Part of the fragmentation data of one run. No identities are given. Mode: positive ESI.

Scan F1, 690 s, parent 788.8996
m/z	Relative intensity
788.9009	100.0
740.1951	14.6
740.5269	12.0
740.8691	9.3
725.8616	9.2
741.1918	8.3
417.2841	8.2
741.5370	7.5
175.1461	7.1
405.2585	6.7

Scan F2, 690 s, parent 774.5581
m/z	Relative intensity
774.5583	100.0
725.8550	41.9
726.1918	40.8
725.5273	16.6
726.5204	14.0
726.8557	12.2
540.3715	8.8
460.8228	7.4
453.3155	7.4
467.3297	7.3

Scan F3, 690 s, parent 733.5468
m/z	Relative intensity
447.3158	100.0
409.2777	89.1
402.2734	88.6
313.2062	87.7
99.0846	69.2
117.0941	63.5
460.3236	58.8
505.3485	58.8
489.3299	57.3
380.2606	55.5

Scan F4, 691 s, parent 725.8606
m/z	Relative intensity
725.8615	100.0
467.3282	5.1
409.2820	4.8
447.3127	4.2
438.3044	4.1
525.3721	3.5
389.2673	3.3
496.3513	3.1
621.4431	3.0
679.4888	2.5

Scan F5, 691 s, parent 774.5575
m/z	Relative intensity
774.5610	100.0
725.8596	34.0
726.1932	24.4
725.5250	15.2
438.3067	8.3
482.3411	7.8
726.5272	7.3
627.4498	6.0
453.8077	5.4
477.3174	5.3

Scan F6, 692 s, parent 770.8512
m/z	Relative intensity
725.5242	100.0
725.8596	84.3
726.1965	73.4
726.5289	49.9
726.8558	19.9
511.3510	13.1
158.9670	12.2
453.3167	11.2
709.5096	11.0
725.9280	10.9

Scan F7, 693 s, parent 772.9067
m/z	Relative intensity
725.8568	100.0
726.5280	86.3
725.5237	86.1
726.1916	75.9
726.8661	19.5
511.3524	17.2
460.3215	16.7
447.3074	16.3
197.1250	15.7
467.3240	15.2

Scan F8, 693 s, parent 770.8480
m/z	Relative intensity
725.5259	100.0
725.8573	90.4
726.1904	63.0
726.5295	25.8
525.3712	17.8
569.8961	16.8
380.2532	15.3
361.2377	15.2
467.8260	14.7
175.1390	14.4

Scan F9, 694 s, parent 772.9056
m/z	Relative intensity
725.8559	100.0
725.5255	83.9
726.1905	54.7
726.5198	30.6
424.2911	13.6
438.3009	13.3
511.3537	13.1
453.3083	10.7
424.7882	10.3
679.4811	10.2

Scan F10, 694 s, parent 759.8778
m/z	Relative intensity
759.8768	100.0
518.3642	13.9
179.1198	13.8
489.8375	11.2
438.3047	11.1
568.3962	10.0
607.4324	9.2
460.3187	9.0
723.5141	8.9
665.4619	8.0

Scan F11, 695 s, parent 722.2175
m/z	Relative intensity
438.3032	100.0
447.3089	93.1
505.3527	76.4
525.3671	73.8
467.3246	73.2
409.2821	68.4
389.2642	67.5
496.3470	64.0
467.8279	60.0
621.4379	54.4

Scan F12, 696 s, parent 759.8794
m/z	Relative intensity
759.8828	100.0
740.5270	21.7
489.3329	17.7
634.4425	14.0
175.1405	13.8
467.8333	13.2
389.2574	10.9
518.3745	10.8
438.2981	9.8
505.3583	9.6

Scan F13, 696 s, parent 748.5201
m/z	Relative intensity
725.8551	100.0
726.1898	57.4
725.5229	49.5
745.5430	24.7
744.8694	23.8
726.8571	20.6
726.5226	19.5
745.8690	15.1
745.2023	11.7
746.2042	10.8

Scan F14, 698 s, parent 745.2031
m/z	Relative intensity
745.2061	100.0
725.5202	37.0
725.8550	34.2
726.1937	22.9
726.5262	11.2
175.1426	9.8
726.8476	9.3
447.3141	8.6
380.7632	7.6
313.2072	7.3

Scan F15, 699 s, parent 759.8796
m/z	Relative intensity
759.8807	100.0
438.3056	5.5
467.3229	5.1
431.2891	4.8
351.2318	4.8
409.7775	4.5
576.4043	4.4
402.2653	4.4
547.3795	4.2
447.3058	4.1

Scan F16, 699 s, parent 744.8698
m/z	Relative intensity
744.8704	100.0
725.8586	22.0
725.5194	16.9
726.1938	13.8
467.3261	10.8
726.5229	10.7
322.2182	9.0
117.0954	9.0
409.7816	8.6
496.3501	8.4

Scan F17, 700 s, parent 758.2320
m/z	Relative intensity
467.3244	100.0
409.2843	87.5
518.3551	87.5
438.3011	82.3
402.2729	79.2
525.3707	71.7
373.2484	70.6
489.3345	68.7
447.3112	68.3
438.8016	62.6

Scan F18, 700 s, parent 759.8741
m/z	Relative intensity
759.8748	100.0
402.2674	5.2
460.3153	4.9
438.2979	4.4
157.1239	3.1
409.2687	2.9
496.3411	2.9
496.8387	2.7
344.2259	2.7
563.3932	2.7

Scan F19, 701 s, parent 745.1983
m/z	Relative intensity
745.1983	100.0
496.3457	7.0
725.5159	6.8
525.3693	6.6
496.8495	5.4
389.2633	4.9
438.2990	4.7
725.8475	3.6
505.3499	3.5
371.2535	3.5

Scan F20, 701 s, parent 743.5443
m/z	Relative intensity
409.2784	100.0
505.3461	83.9
740.5236	78.0
331.2175	65.1
438.3022	55.7
496.3430	52.0
438.8006	48.8
175.1377	47.5
467.3203	47.5
525.3596	44.8

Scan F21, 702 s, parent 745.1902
m/z	Relative intensity
745.1902	100.0
438.2936	5.4
447.3003	5.3
525.3607	4.5
737.5130	4.2
725.5081	3.7
467.3156	3.3
725.8455	3.2
380.2574	3.2
505.3463	3.2

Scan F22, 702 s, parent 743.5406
m/z	Relative intensity
467.3189	100.0
679.4668	61.7
740.5190	59.5
175.1395	50.7
409.2721	50.5
554.3827	50.0
380.2534	44.0
563.3875	44.0
467.8200	43.7
409.7779	42.6

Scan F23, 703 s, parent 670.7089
m/z	Relative intensity
670.7095	100.0
668.4281	20.7
526.8494	11.5
252.1824	9.9
489.3400	9.3
637.4130	9.1
621.4394	8.9
418.2729	8.8
99.0826	8.5
539.3663	8.5

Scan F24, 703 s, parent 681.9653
m/z	Relative intensity
681.9627	100.0
518.3481	73.2
373.2417	71.5
679.9904	62.6
496.3395	59.2
554.8764	57.0
436.9389	44.7
338.2061	44.1
599.3421	44.1
679.4847	44.1

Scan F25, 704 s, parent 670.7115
m/z	Relative intensity
670.7085	100.0
467.3217	20.3
668.1348	18.2
667.4138	16.6
133.0881	15.8
371.2516	15.6
450.2797	12.7
483.6536	12.2
470.3031	11.1
316.6901	11.0

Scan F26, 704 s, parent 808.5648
m/z	Relative intensity
808.5615	100.0
759.8640	38.4
760.1918	30.9
759.5354	22.3
760.5373	20.2
446.2894	17.2
389.2650	16.2
540.8734	14.2
408.2632	12.4
744.8469	12.0

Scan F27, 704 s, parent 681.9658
m/z	Relative intensity
681.9677	100.0
635.9341	33.8
467.3185	32.0
175.1440	31.1
657.9441	30.0
431.2820	27.9
249.1487	26.3
357.8985	26.3
496.8511	26.1
505.3271	25.8

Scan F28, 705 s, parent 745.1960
m/z	Relative intensity
745.1954	100.0
438.3011	5.0
117.0934	3.5
583.4069	3.3
447.3031	2.9
380.2530	2.9
467.3195	2.8
505.3455	2.8
679.4739	2.8
389.2582	2.6

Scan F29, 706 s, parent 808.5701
m/z	Relative intensity
808.5726	100.0
759.8677	48.3
760.2062	21.2
562.3885	18.6
759.5283	15.6
760.5177	15.1
737.5142	13.8
475.3087	13.1
505.3564	12.6
405.2502	11.6

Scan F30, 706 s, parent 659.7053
m/z	Relative intensity
659.7132	100.0
569.8831	19.3
395.2694	16.1
496.3427	15.9
649.4439	15.1
484.6709	14.9
367.2348	14.1
288.1976	13.4
151.0900	13.3
371.9127	13.3

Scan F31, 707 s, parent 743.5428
m/z	Relative intensity
467.3198	100.0
438.7999	87.0
380.2571	86.2
389.2557	78.9
525.3653	78.5
447.3025	73.5
679.4761	68.8
409.2749	67.6
409.7792	65.5
186.1284	60.6

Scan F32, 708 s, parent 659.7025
m/z	Relative intensity
659.7017	100.0
525.3689	21.7
655.4510	20.9
459.2908	17.9
623.4261	17.9
655.2831	17.0
424.2883	15.6
634.4893	15.1
405.2606	14.7
541.3634	14.7

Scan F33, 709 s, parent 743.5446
m/z	Relative intensity
496.3420	100.0
409.2746	78.7
447.3059	68.7
525.3612	58.0
467.3201	54.8
563.3903	54.4
438.2995	52.3
380.2558	50.6
438.7997	48.1
679.4777	47.4

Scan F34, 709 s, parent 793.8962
m/z	Relative intensity
793.8961	100.0
745.1950	95.2
745.5301	40.2
745.8609	38.7
744.8601	37.1
750.1646	19.4
482.8240	18.5
621.4446	15.3
395.2683	14.4
560.3895	14.2

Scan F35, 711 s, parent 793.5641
m/z	Relative intensity
793.5632	100.0
744.8648	75.8
745.8654	74.3
745.2000	67.1
745.5334	37.7
746.5196	18.8
746.1943	14.7
424.2780	12.8
467.8103	12.3
366.2428	11.9

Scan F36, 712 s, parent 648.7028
m/z	Relative intensity
648.6956	100.0
417.2697	33.5
419.2729	29.0
374.2412	25.9
94.0708	23.9
377.2508	21.9
424.2833	21.9
397.2637	21.3
518.3596	20.7
364.2481	20.2

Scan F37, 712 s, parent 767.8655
m/z	Relative intensity
745.1968	100.0
745.5305	75.1
745.8691	53.7
744.8647	52.5
746.5346	22.3
438.3026	15.5
764.8951	15.3
746.1943	15.0
746.1360	12.8
746.0383	12.3

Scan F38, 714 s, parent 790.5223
m/z	Relative intensity
745.1964	100.0
744.8565	71.9
745.5342	49.7
511.3449	18.8
746.2178	15.4
745.8643	12.5
117.0947	11.7
409.2685	11.5
482.8296	10.5
424.2882	10.0

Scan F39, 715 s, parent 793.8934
m/z	Relative intensity
793.8945	100.0
745.1982	26.0
745.5319	16.7
745.8604	11.2
453.8084	8.8
380.7623	8.0
351.2337	7.4
540.3702	7.3
744.8758	7.3
322.2207	6.6

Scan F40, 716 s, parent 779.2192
m/z	Relative intensity
779.2156	100.0
467.3177	17.3
400.2834	15.5
233.1880	14.3
496.8415	13.9
402.2713	13.7
389.2650	12.5
760.5547	11.9
633.4287	11.4
409.2704	11.2

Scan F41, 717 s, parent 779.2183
m/z	Relative intensity
779.2176	100.0
468.3158	12.3
117.0936	10.0
547.3809	9.1
554.8904	8.8
380.2398	8.1
390.2678	7.4
409.2789	7.4
489.3313	7.3
496.3250	6.7

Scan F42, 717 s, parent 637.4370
m/z	Relative intensity
637.4452	100.0
554.3810	85.4
634.4462	72.7
631.9530	70.9
410.2762	70.0
255.1413	65.5
589.8545	65.5
626.4279	65.5
547.3589	64.5
163.9622	63.6

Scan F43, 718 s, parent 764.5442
m/z	Relative intensity
764.5403	100.0
744.8625	29.8
745.1843	22.3
745.5212	15.7
371.2583	14.3
738.5237	13.6
380.2513	12.3
679.4745	11.8
612.4205	11.6
467.3255	11.3

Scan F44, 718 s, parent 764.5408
m/z	Relative intensity
764.5432	100.0
745.1932	44.4
744.8548	36.9
380.2471	18.5
467.3194	17.0
496.3397	17.0
746.2079	15.1
745.5323	14.9
342.2242	13.7
745.8635	12.1

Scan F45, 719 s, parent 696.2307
m/z	Relative intensity
696.2368	100.0
133.0866	58.0
659.6815	57.1
692.9950	57.1
583.4144	49.6
519.8395	46.5
475.3119	44.2
359.2174	40.3
433.2911	40.3
503.3423	40.3

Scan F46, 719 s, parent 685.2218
m/z	Relative intensity
685.2214	100.0
453.3069	73.9
541.3610	50.9
504.3329	47.3
681.4918	42.8
627.4326	40.5
320.2141	37.4
237.1599	36.5
363.2137	36.0
426.2861	35.6

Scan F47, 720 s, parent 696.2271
m/z	Relative intensity
696.2304	100.0
649.4440	22.9
489.3317	16.9
556.3617	16.1
215.1301	15.2
475.9302	14.5
441.2803	13.8
641.4474	13.8
592.4174	13.5
338.1967	12.8

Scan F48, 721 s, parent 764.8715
m/z	Relative intensity
764.8755	100.0
745.5357	13.7
380.2550	13.4
744.8604	12.9
389.2561	12.1
409.2749	10.7
745.1813	10.2
438.2981	10.0
737.5247	9.3
525.3671	8.9

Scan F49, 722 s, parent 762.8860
m/z	Relative intensity
525.3610	100.0
175.1322	96.9
447.2998	91.5
554.3823	81.7
467.3167	80.2
737.5106	78.2
759.8678	68.1
351.2297	61.5
554.8742	58.7
380.2541	57.6

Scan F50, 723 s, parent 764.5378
m/z	Relative intensity
764.5345	100.0
496.3343	8.5
467.8227	7.0
380.2507	5.2
438.2897	4.8
409.2708	4.6
496.8495	4.0
745.5250	4.0
437.7903	4.0
117.0941	3.9

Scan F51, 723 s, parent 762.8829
m/z	Relative intensity
467.8233	100.0
117.0932	81.1
447.2953	78.8
467.3154	78.4
389.2566	77.8
496.3440	75.5
380.7565	63.4
496.8378	62.4
438.2975	61.1
351.2285	59.5

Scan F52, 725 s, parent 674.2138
m/z	Relative intensity
674.2096	100.0
525.3565	27.9
454.2894	23.3
555.3821	23.3
373.2249	20.5
667.9319	19.8
609.4319	19.1
670.9769	18.9
371.9049	18.7
657.4239	18.4

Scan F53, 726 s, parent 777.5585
m/z	Relative intensity
489.3304	100.0
375.2415	77.1
518.3549	60.8
524.3467	56.5
576.3923	54.6
373.2372	49.7
402.2612	47.7
380.2471	46.4
331.2126	45.4
431.2885	43.8

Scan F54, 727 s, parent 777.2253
m/z	Relative intensity
679.4730	100.0
554.3769	86.0
438.2944	83.2
402.2560	73.8
115.0761	73.2
460.3032	69.2
553.3691	69.2
634.4214	68.0
157.1260	66.3
379.2439	65.7

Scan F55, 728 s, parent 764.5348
m/z	Relative intensity
764.5352	100.0
496.3341	5.5
380.7485	5.2
525.3567	4.7
409.2738	4.7
380.2507	4.2
505.3382	3.6
737.5040	3.5
583.4000	3.4
467.8174	3.4

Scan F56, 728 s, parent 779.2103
m/z	Relative intensity
779.2122	100.0
351.2332	11.9
525.8664	7.2
429.2867	5.7
460.3065	5.6
466.3080	5.4
563.3761	5.3
547.3666	5.2
438.2841	5.2
489.3188	5.0

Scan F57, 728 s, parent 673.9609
m/z	Relative intensity
673.9584	100.0
380.2356	30.7
319.1737	27.6
642.9379	25.4
464.6653	23.5
431.2959	22.8
305.1559	22.1
657.9350	21.1
591.3959	20.4
449.9522	19.7

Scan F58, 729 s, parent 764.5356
m/z	Relative intensity
764.5352	100.0
467.3144	5.6
496.3364	4.3
505.3426	3.6
467.8172	3.5
525.3595	3.5
380.2484	3.5
409.2706	3.5
438.2953	3.3
737.5062	3.3

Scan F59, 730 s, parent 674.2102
m/z	Relative intensity
674.2053	100.0
401.2459	13.2
431.2748	12.4
512.3492	12.3
197.1200	11.9
342.2236	11.8
525.3563	11.7
375.2439	11.3
405.2419	10.6
431.7834	10.5

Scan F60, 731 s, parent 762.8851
m/z	Relative intensity
409.2735	100.0
525.3552	85.5
438.2912	76.1
467.3142	75.8
438.7945	69.3
554.3734	65.0
496.3386	64.9
380.2517	52.6
737.5119	47.9
496.8385	44.3

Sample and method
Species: Mus musculus
Mass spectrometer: maXis
Time: day after treatment: d16
Treatment: drinking water only (control)
Method: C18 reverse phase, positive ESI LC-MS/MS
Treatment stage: Post-treatment
Material: feces
